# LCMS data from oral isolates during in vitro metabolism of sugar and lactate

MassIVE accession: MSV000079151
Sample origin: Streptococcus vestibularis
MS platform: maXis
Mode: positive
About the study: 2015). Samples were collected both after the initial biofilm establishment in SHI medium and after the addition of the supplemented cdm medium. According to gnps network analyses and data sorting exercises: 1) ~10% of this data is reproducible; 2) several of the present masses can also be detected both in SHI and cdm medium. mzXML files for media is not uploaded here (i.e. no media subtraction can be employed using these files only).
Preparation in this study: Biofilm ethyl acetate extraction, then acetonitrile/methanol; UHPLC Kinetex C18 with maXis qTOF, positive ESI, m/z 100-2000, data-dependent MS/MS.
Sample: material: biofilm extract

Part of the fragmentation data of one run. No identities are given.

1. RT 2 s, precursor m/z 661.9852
659.985(100.00)
661.989(17.97)
554.725(13.57)
523.709(12.77)
441.775(12.38)
540.321(11.98)
591.264(10.98)
578.394(10.18)
551.476(9.98)
622.000(9.78)
652.554(9.78)
495.274(9.58)
353.339(8.78)
622.047(8.78)
435.070(8.58)
581.913(8.58)
488.787(8.39)
545.706(8.39)
555.766(8.39)
519.478(7.18)
538.020(7.18)
638.749(6.79)
659.762(4.59)
622.119(3.99)

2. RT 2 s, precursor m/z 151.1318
135.104(100.00)
134.098(42.59)
151.130(39.87)
136.108(26.44)
120.081(17.07)
122.062(9.67)
107.079(9.06)
132.004(9.06)
110.005(8.76)
93.072(8.01)
100.960(8.01)
133.014(8.01)
122.095(7.55)
128.966(7.40)
121.083(7.10)
114.030(6.79)
131.976(6.79)
125.079(5.89)
112.951(5.59)
134.178(4.38)

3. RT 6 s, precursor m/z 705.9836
644.007(100.00)
705.986(33.40)
602.018(27.00)
646.009(17.11)
588.851(14.43)
657.995(14.22)
634.285(13.61)
645.013(13.40)
685.976(12.57)
643.914(11.96)
603.031(10.93)
454.769(10.72)
470.927(10.52)
350.953(10.31)
407.902(10.10)
479.861(9.69)
641.478(9.69)
582.016(9.48)
374.961(9.28)
351.964(9.07)
665.962(9.07)
477.989(8.45)
205.955(8.25)
371.977(8.25)
568.871(8.25)
622.968(8.25)
439.715(7.42)
531.898(7.42)

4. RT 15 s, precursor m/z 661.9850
659.984(100.00)
661.984(24.58)
640.999(5.85)
158.968(5.58)
544.456(5.58)
470.767(5.03)
325.871(4.84)
580.445(4.84)
602.031(4.84)
459.334(4.66)
529.899(4.66)
318.914(4.48)
615.836(4.39)
622.769(4.39)
599.202(4.21)
463.335(4.11)
622.036(4.11)
373.979(4.02)
382.790(4.02)
234.953(3.93)
248.957(3.93)
516.877(3.75)
452.827(3.29)
632.847(3.29)
596.968(3.20)
642.789(3.20)
658.960(3.20)
660.329(3.20)

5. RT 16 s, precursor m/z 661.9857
659.981(100.00)
661.982(12.09)
622.030(10.27)
185.023(7.28)
495.431(6.82)
315.932(6.46)
473.907(6.18)
548.783(5.45)
397.479(5.36)
268.956(5.27)
286.937(5.27)
403.489(5.18)
586.819(5.18)
241.963(5.00)
442.025(4.82)
585.976(4.82)
602.023(4.82)
242.982(4.73)
598.121(4.73)
421.903(4.64)
434.906(4.54)
659.194(4.36)
254.939(4.27)
312.985(4.27)
360.963(4.27)
368.989(4.27)
600.918(4.27)
178.076(4.18)

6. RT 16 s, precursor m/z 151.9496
150.127(100.00)
135.104(56.01)
136.108(18.32)
134.095(14.00)
120.082(6.32)
109.959(4.37)
151.951(4.06)
97.034(3.71)
115.052(3.61)
103.060(3.56)
102.055(3.41)
150.080(3.41)
93.072(3.06)
134.944(3.06)
138.992(3.01)
110.008(2.96)
55.077(2.86)
121.085(2.86)
134.009(2.86)
106.067(2.81)
128.018(2.81)
117.059(2.71)
107.073(2.66)
135.128(2.66)
133.945(2.61)
96.072(2.56)
133.083(2.56)
150.011(2.51)

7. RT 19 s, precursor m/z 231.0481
231.047(100.00)
199.020(28.54)
128.984(20.28)
191.973(18.12)
143.948(16.54)
196.986(14.37)
161.962(13.98)
182.041(13.98)
216.006(13.78)
140.003(13.59)
141.957(13.39)
137.131(12.99)
209.998(12.99)
156.962(12.79)
158.965(12.40)
176.986(12.40)
131.004(12.21)
144.951(12.21)
162.977(12.21)
145.977(12.01)
168.059(12.01)
225.009(11.81)
129.987(11.42)
157.100(11.22)
189.122(11.22)
117.956(10.83)
153.130(10.83)
185.018(10.83)

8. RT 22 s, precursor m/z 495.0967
259.040(100.00)
261.054(29.30)
260.046(25.63)
298.974(13.05)
334.037(10.47)
269.959(10.32)
277.065(10.02)
304.030(10.02)
382.062(10.02)
305.030(9.71)
273.143(9.56)
353.245(9.56)
259.975(9.41)
333.994(9.41)
379.072(9.41)
184.882(9.26)
227.965(9.26)
299.074(9.26)
174.981(8.95)
180.918(8.95)
258.088(8.95)
179.006(8.80)
186.994(8.50)
284.951(8.50)
236.001(8.34)
300.083(8.20)
222.012(8.04)
268.998(8.04)

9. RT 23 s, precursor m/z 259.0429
259.042(100.00)
174.992(18.79)
141.012(17.68)
257.251(15.47)
218.959(15.05)
130.048(14.92)
193.002(14.09)
183.909(12.29)
236.975(11.19)
210.033(10.63)
241.027(9.67)
254.981(9.39)
102.952(8.84)
194.994(8.84)
197.025(8.84)
110.973(8.42)
196.057(8.29)
121.105(8.15)
151.108(8.15)
158.003(8.15)
197.081(8.15)
118.954(8.01)
169.079(8.01)
219.977(8.01)
228.973(8.01)
143.991(7.87)
217.948(7.87)
243.020(7.73)

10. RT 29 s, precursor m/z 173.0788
173.077(100.00)
132.004(26.05)
133.954(15.10)
112.955(14.66)
100.992(14.00)
148.975(14.00)
137.985(13.56)
131.070(13.34)
140.043(12.48)
122.035(12.26)
130.960(11.82)
112.987(11.60)
133.007(10.94)
136.928(10.94)
150.019(10.72)
98.062(10.50)
118.062(10.50)
111.952(10.28)
154.968(10.28)
90.978(10.06)
114.896(10.06)
171.058(10.06)
116.990(9.63)
166.993(8.97)
115.940(8.53)
138.900(7.88)
116.928(6.13)
122.051(5.03)

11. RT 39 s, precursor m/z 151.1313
135.103(100.00)
151.129(45.50)
134.096(37.49)
132.005(17.59)
120.079(15.77)
136.109(15.66)
106.065(8.69)
107.076(8.57)
94.071(7.77)
137.117(7.77)
138.085(6.97)
116.934(6.63)
138.959(6.40)
117.068(6.28)
128.986(5.37)
90.978(5.26)
135.004(4.46)
149.113(4.23)
107.044(3.89)
148.109(3.66)
136.907(3.09)

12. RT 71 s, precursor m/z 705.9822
644.011(100.00)
705.978(62.16)
645.012(34.72)
602.012(30.79)
622.034(26.46)
123.046(14.90)
475.936(11.77)
703.970(11.77)
365.133(11.37)
582.016(11.37)
599.957(11.18)
662.950(11.18)
664.093(11.18)
628.847(10.98)
332.950(10.59)
518.010(10.20)
519.790(10.20)
614.843(10.20)
174.064(10.00)
465.423(9.80)
646.009(9.80)
286.957(9.02)
375.898(9.02)
449.943(8.83)
516.958(8.83)
690.020(8.83)
438.984(8.43)
540.816(8.43)

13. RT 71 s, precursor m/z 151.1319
135.103(100.00)
134.097(41.45)
151.130(38.46)
136.105(16.42)
110.008(13.31)
133.004(12.51)
137.112(8.84)
113.966(7.12)
109.013(7.00)
138.097(6.77)
128.962(6.66)
128.984(6.54)
118.919(6.43)
130.015(6.43)
129.018(6.20)
148.114(6.20)
123.044(6.09)
137.054(5.97)
120.082(5.05)
121.017(4.94)
128.025(4.02)
131.999(3.79)

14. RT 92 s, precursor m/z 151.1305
135.104(100.00)
134.095(43.50)
151.129(42.23)
136.108(27.24)
132.000(25.23)
133.009(12.25)
110.059(11.51)
107.073(11.34)
122.106(10.97)
110.011(10.78)
106.066(9.50)
133.087(9.50)
118.067(8.59)
121.070(8.04)
128.023(8.04)
141.121(6.03)
119.031(4.57)

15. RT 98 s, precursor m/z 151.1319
135.104(100.00)
151.129(28.52)
134.097(19.37)
120.081(10.72)
110.009(8.65)
136.108(7.08)
122.095(6.39)
121.027(5.70)
137.109(5.61)
102.929(5.21)
104.049(5.01)
90.979(4.62)
101.944(4.52)
110.974(4.52)
119.074(4.52)
148.119(4.33)
130.967(4.13)
149.118(3.93)
112.961(3.44)
130.012(3.24)
124.013(2.56)

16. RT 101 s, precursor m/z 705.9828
644.010(100.00)
705.978(27.05)
645.006(18.04)
393.979(16.48)
582.017(12.90)
550.901(11.82)
354.387(10.58)
432.967(10.27)
457.893(10.11)
622.039(9.48)
685.881(9.33)
368.786(9.02)
515.936(9.02)
578.820(9.02)
657.973(9.02)
453.907(8.86)
542.005(8.71)
578.456(8.71)
603.662(8.71)
663.365(8.40)
686.971(8.09)
552.055(7.93)
518.017(7.62)
535.423(7.62)
603.037(7.62)
658.974(7.62)
500.801(7.46)
648.082(7.31)

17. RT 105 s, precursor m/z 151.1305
135.104(100.00)
134.095(61.51)
151.131(38.49)
110.975(25.81)
136.106(22.15)
141.022(18.92)
120.077(12.90)
122.090(12.48)
148.114(12.26)
118.065(11.61)
122.949(11.40)
90.978(9.67)
121.087(9.46)
132.000(9.46)
124.006(8.82)
110.005(8.60)
137.172(7.53)

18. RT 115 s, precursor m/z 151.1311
135.105(100.00)
136.108(34.46)
134.096(34.13)
132.002(19.09)
151.129(18.76)
120.079(15.04)
133.115(10.67)
103.057(9.86)
128.018(9.86)
121.015(9.22)
117.072(8.25)
108.986(6.79)
110.005(6.15)
136.888(5.50)
148.982(5.01)

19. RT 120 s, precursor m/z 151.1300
135.104(100.00)
134.096(53.18)
132.004(18.15)
151.130(16.88)
120.079(12.42)
110.973(11.15)
122.066(10.67)
128.989(10.51)
121.083(10.03)
136.106(9.55)
94.063(8.91)
134.058(7.48)
106.062(6.05)
116.966(5.73)
133.004(4.77)
121.862(4.62)
122.020(4.46)

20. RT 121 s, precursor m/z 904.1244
644.008(100.00)
283.103(22.78)
645.009(21.39)
284.113(5.11)
549.529(4.33)
623.027(3.56)
591.931(3.50)
596.088(3.39)
646.010(3.39)
464.038(3.22)
625.508(3.05)
736.970(2.94)
301.101(2.78)
281.258(2.72)
582.993(2.72)
681.468(2.67)
340.077(2.56)
783.090(2.56)
639.905(2.50)
647.768(2.44)
877.312(2.44)
454.073(2.39)
570.894(2.39)
283.036(2.33)
501.282(2.28)
125.991(2.22)
741.011(2.22)
779.902(2.22)

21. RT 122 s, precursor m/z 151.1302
135.103(100.00)
134.096(39.46)
151.132(17.96)
136.108(16.50)
132.005(15.37)
119.022(13.26)
107.046(11.65)
108.080(11.17)
110.015(10.04)
120.071(9.54)
129.990(9.54)
138.088(9.06)
128.019(8.09)
149.116(8.09)
121.087(7.93)
111.013(7.77)
119.074(7.44)
120.078(7.44)
104.006(7.28)
134.940(7.28)
128.986(7.12)
129.025(4.37)
131.930(4.37)

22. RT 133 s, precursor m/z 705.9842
644.006(100.00)
705.976(41.97)
602.010(29.81)
645.021(28.91)
340.932(17.66)
655.337(15.14)
351.956(14.90)
599.932(13.76)
456.965(13.31)
454.815(12.38)
375.909(11.69)
290.986(11.47)
581.997(11.47)
645.177(11.47)
646.018(11.47)
601.440(10.78)
645.081(10.78)
590.948(10.55)
637.973(10.55)
457.982(10.32)
384.220(9.63)
457.953(9.17)
687.962(9.17)
518.008(8.95)
622.030(8.95)
402.442(8.72)
562.055(8.72)
443.193(8.48)

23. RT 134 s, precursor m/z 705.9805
644.007(100.00)
602.019(31.30)
622.013(26.64)
705.984(25.24)
645.011(23.13)
603.032(20.32)
430.436(15.65)
566.911(14.72)
685.971(13.78)
562.018(13.55)
354.897(13.09)
584.536(12.85)
614.423(12.85)
629.446(12.62)
533.942(12.15)
604.054(11.91)
426.403(11.68)
658.995(11.45)
578.030(10.98)
645.278(10.28)
600.961(10.05)
410.813(9.81)
422.954(9.34)
366.138(9.11)
598.963(9.11)
371.224(8.88)
497.089(8.88)
456.986(8.18)

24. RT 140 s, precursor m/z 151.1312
135.104(100.00)
134.095(49.00)
136.110(43.94)
151.130(22.47)
120.082(19.60)
132.002(19.09)
131.120(13.52)
119.090(10.30)
119.949(9.80)
138.032(7.27)
104.000(6.76)
104.014(6.42)
122.092(6.25)

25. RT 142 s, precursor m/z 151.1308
135.103(100.00)
134.096(22.88)
151.129(14.20)
132.005(11.83)
120.081(11.64)
136.093(6.71)
120.930(6.41)
148.107(5.72)
128.012(5.23)
134.907(4.73)
104.006(4.04)

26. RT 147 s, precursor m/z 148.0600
135.104(100.00)
134.094(44.02)
106.003(19.70)
88.016(13.13)
124.016(11.82)
110.971(11.33)
110.022(10.35)
118.065(9.85)
128.989(9.20)
145.071(9.20)
132.002(8.54)
120.080(8.37)
136.100(8.21)
105.030(7.56)
122.956(5.75)
124.992(5.58)

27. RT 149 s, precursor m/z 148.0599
135.104(100.00)
106.003(28.42)
134.096(18.53)
124.012(11.15)
88.016(10.61)
120.080(10.07)
132.001(9.53)
128.984(7.20)
137.089(6.12)

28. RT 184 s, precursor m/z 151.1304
135.104(100.00)
134.097(27.71)
151.131(22.87)
120.077(20.79)
104.006(8.89)
132.005(8.89)
118.065(8.63)
121.085(8.37)
93.070(8.23)
110.005(7.32)
136.102(7.32)
125.059(7.19)
137.112(6.54)
136.133(5.62)
103.057(5.10)
110.971(4.84)
137.128(3.92)

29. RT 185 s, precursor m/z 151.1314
135.104(100.00)
134.094(49.33)
151.131(27.89)
132.003(26.74)
136.106(16.33)
122.101(12.54)
148.994(11.22)
137.112(10.40)
95.077(10.07)
110.101(9.73)
149.118(8.58)
91.055(8.08)
110.972(8.08)
124.013(7.10)
146.029(5.61)
135.173(5.12)
137.082(4.79)

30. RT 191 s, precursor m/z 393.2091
393.207(100.00)
149.023(18.24)
351.004(15.47)
338.006(10.44)
240.050(10.06)
355.966(10.06)
319.006(9.94)
291.938(9.56)
349.009(9.56)
360.021(9.06)
100.975(8.93)
385.888(8.93)
288.980(7.92)
266.975(7.42)
369.023(7.29)
349.083(7.04)
363.144(6.92)
167.032(6.67)
178.980(6.67)
305.973(6.67)
306.997(6.67)
331.953(6.67)
242.056(6.54)
267.148(6.54)
276.975(6.54)
341.249(6.54)
313.947(6.41)

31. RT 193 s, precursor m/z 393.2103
393.207(100.00)
348.998(14.07)
352.957(14.07)
327.195(13.87)
159.010(13.66)
120.979(13.05)
325.947(12.84)
267.981(12.63)
360.002(12.63)
370.362(12.01)
170.990(11.80)
253.936(11.80)
204.973(11.39)
227.983(11.18)
347.999(11.18)
349.236(11.18)
355.959(11.18)
150.024(10.97)
376.018(10.97)
233.987(10.56)
339.996(10.56)
186.980(10.35)
289.945(10.35)
330.960(10.35)
216.040(10.14)
246.035(10.14)
291.142(10.14)
358.008(10.14)

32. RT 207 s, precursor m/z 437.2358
437.234(100.00)
313.200(18.07)
293.289(16.77)
184.945(15.48)
284.998(14.20)
362.859(13.77)
258.002(11.83)
283.978(11.61)
361.284(11.61)
390.994(11.61)
408.119(11.61)
202.108(11.40)
264.908(10.32)
278.823(10.32)
404.381(10.11)
258.853(9.89)
413.949(9.68)
345.227(8.82)
390.817(8.82)
152.941(8.60)
377.911(8.39)
420.009(8.39)
204.062(8.17)
435.190(7.96)
415.968(7.74)
434.181(7.31)
277.177(7.10)
397.205(7.10)

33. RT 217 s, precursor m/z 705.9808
644.008(100.00)
645.015(24.51)
705.984(21.64)
405.057(13.23)
303.145(12.34)
562.008(12.16)
438.484(11.80)
602.016(11.45)
622.033(10.91)
373.979(10.74)
420.955(10.55)
465.878(10.20)
441.331(9.84)
595.956(9.84)
650.978(9.84)
277.986(9.48)
412.938(9.48)
447.898(9.48)
541.941(9.30)
468.925(8.76)
465.135(8.59)
617.965(8.59)
649.831(8.59)
627.002(7.87)
701.986(7.87)
256.005(7.69)
603.027(7.69)
459.662(7.51)

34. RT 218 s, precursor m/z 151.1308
135.104(100.00)
151.131(35.95)
134.096(29.28)
136.106(16.14)
132.004(12.48)
120.084(10.51)
106.066(9.95)
96.079(6.47)
94.077(6.10)
92.951(5.63)
110.971(5.54)
116.934(5.35)
122.024(5.35)
122.093(5.26)
97.026(5.07)
95.066(4.88)
135.016(4.79)
110.009(4.32)
149.116(3.85)
93.070(3.28)
118.065(2.72)

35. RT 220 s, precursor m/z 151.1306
135.104(100.00)
120.080(55.29)
134.095(39.41)
151.130(35.23)
136.108(18.10)
128.021(10.45)
122.103(9.61)
105.069(9.05)
149.118(8.77)
106.064(8.36)
110.008(8.22)
128.984(8.08)
103.057(7.52)
93.068(7.10)
108.078(6.96)
94.065(6.55)
133.007(6.55)
102.954(6.41)
134.942(5.57)
136.923(5.43)
132.001(5.02)
135.002(4.46)
114.969(4.32)
136.958(3.62)
136.005(3.20)

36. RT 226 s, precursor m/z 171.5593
160.050(100.00)
138.059(24.27)
169.056(24.27)
132.005(20.89)
129.052(20.29)
120.044(19.56)
130.063(14.71)
145.035(13.96)
142.039(13.38)
151.046(13.09)
152.051(10.88)
159.032(10.88)
128.045(10.59)
150.038(10.00)
106.025(9.56)
117.046(9.56)
165.034(9.56)
108.993(9.27)
133.082(9.12)
103.065(8.83)
150.013(8.68)
152.029(8.68)
109.074(8.38)
133.989(8.09)
152.997(8.09)
93.064(7.94)
125.989(7.79)
158.000(7.79)

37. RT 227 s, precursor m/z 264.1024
264.101(100.00)
160.048(13.38)
245.131(12.32)
159.091(9.04)
137.047(8.80)
97.040(8.45)
187.010(8.33)
109.078(8.10)
199.058(7.98)
153.042(7.86)
126.021(7.75)
189.027(7.75)
206.206(7.75)
162.044(7.51)
169.059(7.28)
170.920(7.16)
177.028(7.16)
120.041(7.04)
177.007(7.04)
154.071(6.93)
190.145(6.93)
252.081(6.93)
172.103(6.81)
201.134(6.81)
213.081(6.69)
228.079(6.57)
245.159(6.57)
180.950(6.34)

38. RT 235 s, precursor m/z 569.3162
569.313(100.00)
551.555(11.84)
303.953(10.69)
495.963(10.69)
432.073(9.38)
326.004(9.05)
379.983(8.72)
567.148(8.55)
341.234(7.89)
238.905(7.73)
289.840(7.73)
501.202(7.73)
399.183(7.40)
306.857(7.07)
517.619(7.07)
445.899(6.74)
357.244(6.58)
405.835(5.92)
384.969(5.59)
129.962(5.26)
505.206(5.26)
457.859(5.10)
244.944(4.93)
492.931(4.93)
283.954(4.77)
494.917(4.77)

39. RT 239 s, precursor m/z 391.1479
351.000(100.00)
360.012(74.37)
349.005(69.24)
270.973(48.71)
125.991(42.94)
326.856(41.67)
120.973(41.02)
358.005(41.02)
124.013(40.38)
279.974(40.38)
228.166(39.11)
351.952(38.45)
369.673(38.45)
150.019(37.82)
210.977(37.82)
245.068(37.82)
352.946(37.18)
123.122(36.55)
317.164(36.55)
254.019(35.89)
375.956(35.89)
297.706(35.25)
345.075(35.25)
162.028(34.62)
355.272(34.62)
389.112(34.62)
258.069(33.33)
330.106(33.33)

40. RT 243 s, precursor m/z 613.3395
613.334(100.00)
547.999(11.38)
355.977(11.22)
413.881(10.74)
554.668(10.10)
414.047(9.61)
530.934(9.61)
557.991(9.61)
530.741(9.45)
433.651(9.30)
325.002(9.14)
546.938(8.97)
504.983(8.81)
204.888(8.50)
257.964(8.17)
403.069(8.01)
329.242(7.86)
403.149(7.86)
426.872(7.86)
550.910(7.86)
217.132(7.53)
413.974(7.53)
406.087(7.21)
564.067(6.57)
475.989(6.41)
492.476(6.41)
530.980(6.41)
420.400(6.25)

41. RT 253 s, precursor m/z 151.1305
135.104(100.00)
151.131(34.08)
134.096(24.12)
136.107(18.33)
109.086(9.17)
132.006(8.88)
149.118(6.66)
107.085(5.80)
110.005(4.87)
94.065(4.44)
120.078(4.30)
149.023(4.15)
112.957(4.08)
123.099(4.08)
122.015(3.94)
107.071(3.58)
118.006(3.51)
133.011(3.36)
148.116(3.36)
119.072(3.15)
110.971(2.94)
121.085(2.86)
106.007(2.36)
135.002(2.36)

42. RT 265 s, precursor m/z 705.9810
644.007(100.00)
645.007(52.10)
705.976(40.60)
622.034(19.25)
633.648(17.83)
267.073(15.26)
532.972(14.32)
438.972(14.09)
642.178(13.38)
515.950(13.15)
420.964(12.67)
517.995(12.44)
634.289(12.44)
646.024(12.44)
462.949(11.97)
612.078(11.97)
557.037(11.74)
656.978(11.74)
549.552(11.27)
582.019(11.27)
479.974(11.04)
184.074(10.80)
576.509(10.80)
381.440(10.57)
563.722(10.57)
602.027(10.33)
644.156(10.33)
422.120(10.10)

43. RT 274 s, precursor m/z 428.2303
428.227(100.00)
341.234(18.93)
188.105(17.79)
156.892(16.39)
168.979(16.39)
194.936(15.93)
339.054(15.48)
133.082(15.25)
323.229(15.25)
253.175(14.78)
425.719(14.78)
177.113(14.09)
208.993(12.93)
211.929(12.93)
321.128(12.93)
395.123(12.93)
421.486(12.71)
214.044(12.01)
297.994(12.01)
333.223(12.01)
347.371(12.01)
189.887(11.78)
404.877(11.55)
212.976(11.32)
160.991(11.08)
211.064(11.08)
426.215(11.08)
138.945(10.63)

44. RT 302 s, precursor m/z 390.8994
149.024(100.00)
349.011(82.86)
224.099(57.13)
340.005(52.15)
128.987(49.29)
320.993(49.29)
378.004(48.56)
267.978(46.44)
188.975(45.00)
348.002(44.29)
345.937(43.58)
279.984(42.85)
348.972(42.85)
327.901(42.14)
296.193(39.99)
338.999(39.28)
352.072(38.57)
369.010(38.57)
381.133(38.57)
189.966(37.87)
349.340(37.87)
360.109(37.87)
378.999(37.13)

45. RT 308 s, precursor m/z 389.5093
349.002(100.00)
360.010(97.17)
329.987(94.38)
328.986(91.55)
226.975(90.14)
171.920(87.30)
186.018(87.30)
327.994(87.30)
185.974(85.94)
340.066(85.94)
358.009(84.52)
136.973(81.69)
208.964(80.27)
339.006(80.27)
344.418(80.27)
338.713(77.44)
227.941(74.66)
261.119(74.66)
321.221(74.66)
353.965(74.66)
100.974(73.24)
168.000(73.24)
273.133(73.24)
232.929(71.83)
349.965(71.83)
298.933(70.41)
116.051(68.99)
251.983(68.99)

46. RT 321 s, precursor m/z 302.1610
302.160(100.00)
116.054(12.15)
172.115(10.82)
300.282(5.91)
148.027(5.82)
165.968(5.24)
253.030(5.24)
117.055(4.91)
189.920(4.91)
230.947(4.82)
240.066(4.82)
222.936(4.74)
256.005(4.66)
184.961(4.57)
264.228(4.57)
166.942(4.49)
300.235(4.49)
158.927(4.41)
187.075(4.08)
130.960(3.99)
157.051(3.83)
129.068(3.74)
268.884(3.66)
224.061(3.58)
113.039(3.49)
194.936(3.24)
262.142(3.16)
255.108(3.08)

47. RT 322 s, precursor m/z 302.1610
302.159(100.00)
97.064(17.18)
116.053(13.87)
300.272(13.07)
190.002(12.02)
138.001(9.51)
200.970(9.38)
95.081(8.33)
274.190(8.06)
278.860(8.06)
286.212(8.06)
285.217(7.93)
140.146(7.53)
204.091(7.40)
260.110(7.40)
173.112(7.14)
184.050(7.00)
215.891(6.74)
130.942(6.34)
172.121(6.21)
300.231(6.21)
135.097(5.94)
180.923(5.81)
220.935(5.81)
199.067(5.68)
270.185(5.68)
274.052(5.42)
216.154(5.28)

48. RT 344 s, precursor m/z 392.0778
349.004(100.00)
351.008(90.53)
360.001(71.58)
390.239(57.37)
392.082(48.51)
247.940(42.60)
350.893(42.02)
358.008(42.02)
364.951(40.82)
279.086(40.23)
369.027(40.23)
338.997(39.65)
167.047(39.06)
249.066(38.45)
264.047(38.45)
318.072(37.87)
355.955(37.87)
273.147(36.08)
390.078(36.08)
250.252(35.50)
255.070(35.50)
258.076(34.91)
244.966(34.33)

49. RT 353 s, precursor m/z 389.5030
240.047(100.00)
348.997(99.17)
149.025(77.29)
360.013(68.07)
242.059(64.70)
328.997(61.33)
255.060(60.50)
265.002(58.84)
246.885(57.96)
362.067(57.96)
166.983(57.13)
268.936(56.30)
226.954(55.47)
325.929(55.47)
277.078(53.76)
267.073(52.93)
258.082(52.10)
285.920(52.10)
339.992(52.10)
249.077(51.27)
355.013(51.27)
379.005(51.27)
339.692(50.44)
256.062(48.73)
272.125(48.73)
348.433(48.73)

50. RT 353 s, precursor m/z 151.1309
135.104(100.00)
151.130(25.73)
134.095(25.06)
136.108(9.85)
120.079(7.15)
121.083(5.27)
122.097(4.89)
93.070(4.59)
107.072(4.44)
103.055(4.29)
148.109(4.29)
149.112(4.14)
135.016(3.84)
133.085(3.31)
131.996(3.23)
128.980(3.08)
128.946(2.71)
106.005(2.63)
90.979(2.33)

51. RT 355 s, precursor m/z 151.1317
135.104(100.00)
134.096(38.61)
151.130(32.97)
120.082(14.17)
136.105(11.82)
132.000(8.08)
133.023(5.36)
137.007(5.21)
109.978(4.99)
134.951(4.99)
106.064(4.77)
107.989(4.55)
148.109(4.55)
119.033(4.40)
110.976(4.33)
121.081(4.33)
117.074(4.19)
135.074(4.11)
123.099(3.96)
145.973(3.96)
137.084(3.53)
136.058(3.38)
116.977(3.30)
140.059(3.23)
136.981(2.86)
107.085(2.79)
108.901(2.13)
